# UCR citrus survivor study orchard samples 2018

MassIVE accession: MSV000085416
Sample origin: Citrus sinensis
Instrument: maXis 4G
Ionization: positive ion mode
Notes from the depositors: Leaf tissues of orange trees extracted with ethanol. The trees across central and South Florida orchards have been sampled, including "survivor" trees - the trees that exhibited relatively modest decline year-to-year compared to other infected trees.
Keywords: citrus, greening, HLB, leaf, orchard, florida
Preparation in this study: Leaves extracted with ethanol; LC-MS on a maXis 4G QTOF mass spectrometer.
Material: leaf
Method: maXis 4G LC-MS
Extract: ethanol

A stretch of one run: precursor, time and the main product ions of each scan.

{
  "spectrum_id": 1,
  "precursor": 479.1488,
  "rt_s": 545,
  "msms": [[83.083,6],[121.067,7],[203.184,5],[212.110,6],[229.092,6],[230.087,6],[233.116,6],[251.070,100],[252.074,9],[258.077,7],[269.079,20],[270.073,5],[341.134,5],[371.081,5],[371.803,5],[380.106,7],[421.991,5],[434.986,5],[435.092,21],[436.094,9],[454.130,5],[477.251,5]]
}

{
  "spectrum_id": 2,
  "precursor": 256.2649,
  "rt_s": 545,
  "msms": [[97.063,7],[115.082,8],[123.087,7],[161.060,16],[177.063,6],[189.055,31],[199.078,15],[201.060,23],[202.025,25],[202.079,7],[205.048,36],[213.054,9],[217.051,35],[227.070,54],[229.051,100],[229.087,10],[231.065,15],[233.077,7],[237.219,12],[243.063,17],[244.077,10],[256.267,27]]
}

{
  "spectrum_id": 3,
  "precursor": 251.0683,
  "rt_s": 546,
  "msms": [[137.056,13],[150.100,12],[176.158,8],[182.013,11],[186.042,12],[195.063,19],[195.101,8],[219.094,13],[230.078,7],[232.220,16],[249.222,6],[251.070,100]]
}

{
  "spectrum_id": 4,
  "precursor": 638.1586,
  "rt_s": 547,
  "msms": [[93.030,15],[161.100,17],[213.057,19],[229.087,86],[275.218,17],[391.206,15],[406.130,15],[411.117,19],[421.257,15],[466.133,18],[475.120,18],[479.125,17],[494.136,16],[520.118,22],[552.136,17],[579.331,17],[592.151,100],[593.153,22],[594.156,46],[635.292,20],[636.291,16],[638.161,23]]
}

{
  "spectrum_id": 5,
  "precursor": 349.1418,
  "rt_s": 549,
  "msms": [[81.071,7],[179.146,6],[185.081,4],[220.021,7],[227.072,3],[254.045,5],[261.262,5],[289.047,7],[311.054,6],[323.697,7],[327.171,4],[331.038,4],[347.172,6],[347.267,10],[349.145,100]]
}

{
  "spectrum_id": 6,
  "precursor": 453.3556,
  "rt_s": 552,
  "msms": [[123.038,7],[138.031,3],[168.039,4],[176.086,3],[181.088,3],[207.217,3],[222.084,3],[229.091,4],[235.143,4],[261.025,3],[269.187,3],[279.118,3],[284.062,3],[295.199,6],[327.121,3],[327.144,3],[331.213,9],[415.249,5],[451.203,3],[451.240,3],[451.342,5],[453.354,100]]
}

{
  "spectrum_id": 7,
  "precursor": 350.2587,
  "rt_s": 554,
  "msms": [[97.103,13],[109.100,15],[112.027,26],[113.132,16],[121.032,12],[131.003,53],[177.163,14],[187.078,13],[191.019,12],[208.777,13],[211.062,13],[223.052,28],[229.085,45],[231.141,26],[295.205,37],[313.208,45],[313.277,20],[317.174,12],[331.220,48],[331.986,16],[348.202,13],[350.259,100]]
}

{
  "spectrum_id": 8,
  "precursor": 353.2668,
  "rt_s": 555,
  "msms": [[96.015,5],[98.105,5],[123.115,8],[138.065,4],[169.142,4],[175.021,4],[189.043,5],[201.050,4],[210.079,5],[220.099,6],[221.077,5],[229.090,5],[267.117,5],[288.098,4],[299.067,10],[315.094,7],[321.998,5],[331.048,4],[333.207,4],[349.049,5],[351.143,4],[353.268,100]]
}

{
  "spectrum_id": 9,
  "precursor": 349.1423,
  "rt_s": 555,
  "msms": [[107.084,6],[112.975,6],[126.097,5],[188.041,4],[197.066,6],[227.001,5],[227.075,6],[229.094,9],[230.088,5],[243.101,5],[244.109,4],[258.082,8],[259.044,4],[272.063,6],[306.103,4],[313.032,4],[318.192,6],[326.184,6],[330.975,5],[335.280,9],[347.262,4],[349.143,100]]
}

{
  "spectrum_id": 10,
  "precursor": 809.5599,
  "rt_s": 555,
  "msms": [[108.080,1],[159.116,1],[175.036,1],[203.182,1],[214.995,2],[229.088,1],[259.093,3],[335.119,2],[353.268,2],[367.178,1],[390.221,1],[399.996,1],[443.260,1],[481.301,2],[485.278,2],[518.163,2],[537.397,1],[627.470,1],[731.121,1],[750.552,2],[792.781,1],[809.556,100]]
}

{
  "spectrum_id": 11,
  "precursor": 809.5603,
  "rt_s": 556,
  "msms": [[81.070,2],[184.068,3],[209.079,1],[275.198,2],[290.114,2],[335.273,2],[373.146,1],[405.303,2],[413.179,1],[434.724,2],[463.213,2],[479.358,2],[512.684,2],[530.145,2],[562.625,2],[570.950,1],[609.281,2],[614.284,1],[627.482,3],[634.581,1],[805.590,2],[809.560,100]]
}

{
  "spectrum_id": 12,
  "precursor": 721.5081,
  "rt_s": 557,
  "msms": [[89.060,2],[191.143,2],[233.188,2],[265.085,1],[303.056,1],[321.220,1],[324.076,1],[333.115,1],[359.001,1],[363.257,2],[397.117,1],[461.086,1],[477.330,2],[487.188,2],[491.657,1],[493.405,1],[541.389,1],[559.132,1],[592.357,2],[717.574,1],[718.521,1],[721.509,100]]
}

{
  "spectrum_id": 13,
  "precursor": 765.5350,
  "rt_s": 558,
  "msms": [[80.947,4],[121.098,4],[137.060,4],[201.166,3],[230.090,4],[272.088,5],[281.074,4],[341.117,4],[353.750,4],[384.843,4],[404.316,4],[407.219,3],[428.270,4],[441.347,4],[454.352,3],[551.217,3],[619.281,3],[627.212,5],[701.554,5],[712.431,3],[762.169,3],[765.529,100]]
}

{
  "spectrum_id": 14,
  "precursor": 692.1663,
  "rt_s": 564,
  "msms": [[164.961,6],[166.093,10],[206.125,6],[207.107,7],[213.048,8],[230.090,7],[293.132,7],[297.245,8],[341.312,7],[452.118,7],[453.371,6],[454.672,7],[482.741,6],[484.098,6],[529.094,7],[574.837,7],[632.370,6],[634.146,7],[642.141,8],[676.144,9],[689.305,11],[692.167,100]]
}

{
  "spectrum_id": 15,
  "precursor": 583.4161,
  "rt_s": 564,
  "msms": [[109.102,24],[121.101,23],[157.100,24],[169.101,21],[171.119,32],[173.130,28],[177.114,22],[183.115,31],[184.127,21],[191.144,24],[195.115,49],[197.131,39],[209.134,34],[217.156,29],[221.147,43],[251.178,27],[285.282,23],[337.208,41],[353.265,33],[565.409,35],[567.445,41],[583.421,100]]
}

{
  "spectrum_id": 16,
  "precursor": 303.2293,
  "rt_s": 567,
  "msms": [[85.030,7],[119.081,6],[132.089,6],[135.080,6],[135.117,6],[158.103,7],[159.820,6],[175.147,6],[185.064,7],[189.059,6],[207.061,6],[234.930,7],[241.075,8],[243.101,6],[251.117,6],[266.053,6],[281.213,7],[290.075,6],[291.093,8],[301.072,7],[301.232,6],[303.233,100]]
}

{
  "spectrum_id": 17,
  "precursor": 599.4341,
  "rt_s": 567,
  "msms": [[121.103,2],[145.104,3],[181.122,3],[183.124,2],[295.190,2],[319.194,45],[320.198,9],[325.216,3],[337.205,100],[338.208,10],[339.217,3],[345.237,4],[355.216,6],[356.214,3]]
}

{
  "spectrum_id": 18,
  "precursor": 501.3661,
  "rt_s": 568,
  "msms": [[102.054,4],[123.079,5],[175.041,3],[183.967,4],[219.064,4],[221.075,4],[243.098,3],[257.226,3],[259.097,6],[312.174,4],[321.209,3],[339.226,6],[340.248,3],[352.185,3],[376.093,4],[379.307,3],[384.953,3],[439.363,3],[441.338,3],[499.244,5],[499.347,16],[501.366,100]]
}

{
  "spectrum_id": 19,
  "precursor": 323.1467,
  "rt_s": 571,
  "msms": [[173.060,15],[185.058,18],[195.073,15],[197.097,18],[205.080,15],[211.076,22],[217.045,13],[233.150,15],[239.067,24],[241.046,26],[244.072,13],[255.065,16],[259.127,14],[271.101,14],[273.111,13],[281.076,75],[290.039,13],[290.078,15],[299.079,16],[304.202,14],[306.114,14],[323.149,100]]
}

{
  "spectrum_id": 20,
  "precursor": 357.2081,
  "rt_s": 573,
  "msms": [[95.085,18],[97.102,11],[119.083,12],[129.021,12],[137.097,11],[153.092,11],[162.077,11],[180.145,10],[190.027,11],[195.079,10],[197.064,11],[229.095,19],[242.092,11],[250.201,12],[265.006,10],[276.067,12],[286.009,17],[296.287,15],[302.292,13],[326.094,11],[355.316,16],[357.211,100]]
}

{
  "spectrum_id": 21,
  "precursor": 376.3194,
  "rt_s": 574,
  "msms": [[107.084,6],[111.115,6],[121.066,33],[122.033,6],[122.071,5],[135.001,6],[138.065,6],[138.091,21],[139.118,7],[145.098,6],[159.122,9],[229.045,7],[229.084,12],[267.032,6],[281.080,6],[311.074,7],[321.045,6],[336.941,7],[344.163,6],[356.193,9],[361.318,7],[376.320,100]]
}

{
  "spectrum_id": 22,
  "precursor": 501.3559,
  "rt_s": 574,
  "msms": [[133.101,9],[135.079,10],[139.009,8],[157.068,9],[159.119,10],[164.108,10],[193.045,8],[197.084,13],[227.061,8],[229.083,8],[231.094,9],[259.066,8],[259.096,30],[260.099,10],[287.074,14],[313.163,9],[369.225,8],[377.192,11],[406.225,8],[426.170,8],[498.327,11],[501.352,100]]
}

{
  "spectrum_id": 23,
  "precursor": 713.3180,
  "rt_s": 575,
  "msms": [[139.147,20],[180.045,20],[185.006,20],[271.213,21],[272.055,24],[441.171,22],[457.179,20],[489.247,26],[490.246,24],[533.211,55],[534.232,23],[561.201,22],[562.221,21],[602.978,24],[621.229,100],[622.233,45],[623.249,60],[624.240,22],[667.285,57],[668.267,29],[711.508,20],[713.326,96]]
}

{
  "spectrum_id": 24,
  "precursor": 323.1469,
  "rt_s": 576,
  "msms": [[135.006,5],[165.093,5],[173.115,6],[184.991,5],[185.052,7],[189.981,7],[213.049,8],[223.124,6],[234.297,7],[239.066,8],[241.050,12],[267.099,5],[281.077,31],[282.091,11],[290.087,13],[294.079,7],[297.110,14],[299.093,10],[300.095,6],[301.677,5],[321.162,6],[323.146,100]]
}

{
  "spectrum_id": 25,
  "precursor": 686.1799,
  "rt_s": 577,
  "msms": [[438.089,10],[452.110,11],[453.113,38],[454.115,13],[455.113,11],[467.135,17],[468.122,12],[481.148,10],[482.152,22],[497.098,16],[526.137,12],[555.184,45],[556.185,18],[557.185,14],[599.171,100],[600.175,44],[601.171,60],[602.167,16],[642.189,28],[644.187,15],[683.504,10],[686.187,12]]
}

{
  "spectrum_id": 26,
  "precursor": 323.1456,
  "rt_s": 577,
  "msms": [[97.074,6],[113.104,7],[115.052,10],[117.075,7],[137.056,7],[164.148,6],[185.060,6],[203.176,6],[217.055,8],[223.059,6],[223.101,9],[235.141,6],[239.065,6],[241.047,12],[243.102,8],[255.060,11],[263.067,7],[271.096,8],[281.079,70],[283.135,6],[294.081,9],[323.149,100]]
}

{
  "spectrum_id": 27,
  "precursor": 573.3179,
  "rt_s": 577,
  "msms": [[125.059,23],[159.126,11],[194.086,12],[217.980,15],[229.101,12],[243.177,32],[251.065,12],[269.106,15],[273.078,11],[276.030,16],[304.029,30],[312.989,11],[324.149,11],[332.060,14],[335.922,12],[345.242,100],[346.234,16],[349.142,31],[352.133,14],[365.085,11],[371.121,12],[551.105,11]]
}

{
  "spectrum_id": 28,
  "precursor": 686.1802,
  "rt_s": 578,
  "msms": [[453.114,38],[454.108,11],[455.116,17],[467.130,10],[482.151,11],[484.152,8],[497.106,21],[498.101,9],[508.130,8],[555.183,28],[556.190,12],[557.181,12],[564.162,14],[582.173,12],[584.174,11],[599.173,100],[600.175,37],[601.170,49],[602.171,19],[642.188,26],[643.191,13],[644.185,16]]
}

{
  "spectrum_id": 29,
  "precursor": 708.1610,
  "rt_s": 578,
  "msms": [[123.080,23],[130.137,15],[224.043,17],[253.188,15],[259.088,20],[261.045,18],[271.023,16],[288.142,17],[377.178,15],[434.190,17],[453.102,21],[466.122,44],[560.165,17],[562.143,17],[582.171,100],[583.178,64],[584.171,37],[585.161,18],[586.159,16],[705.303,21],[705.534,22],[708.171,80]]
}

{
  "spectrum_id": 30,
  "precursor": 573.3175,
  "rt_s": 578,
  "msms": [[81.030,22],[83.084,9],[125.055,15],[125.096,9],[183.097,28],[203.125,9],[243.172,73],[244.179,18],[261.180,9],[293.285,9],[319.193,10],[321.027,9],[345.191,12],[345.240,100],[346.246,20],[347.075,9],[349.147,57],[354.981,12],[407.114,10],[430.095,10],[462.565,9],[571.249,11]]
}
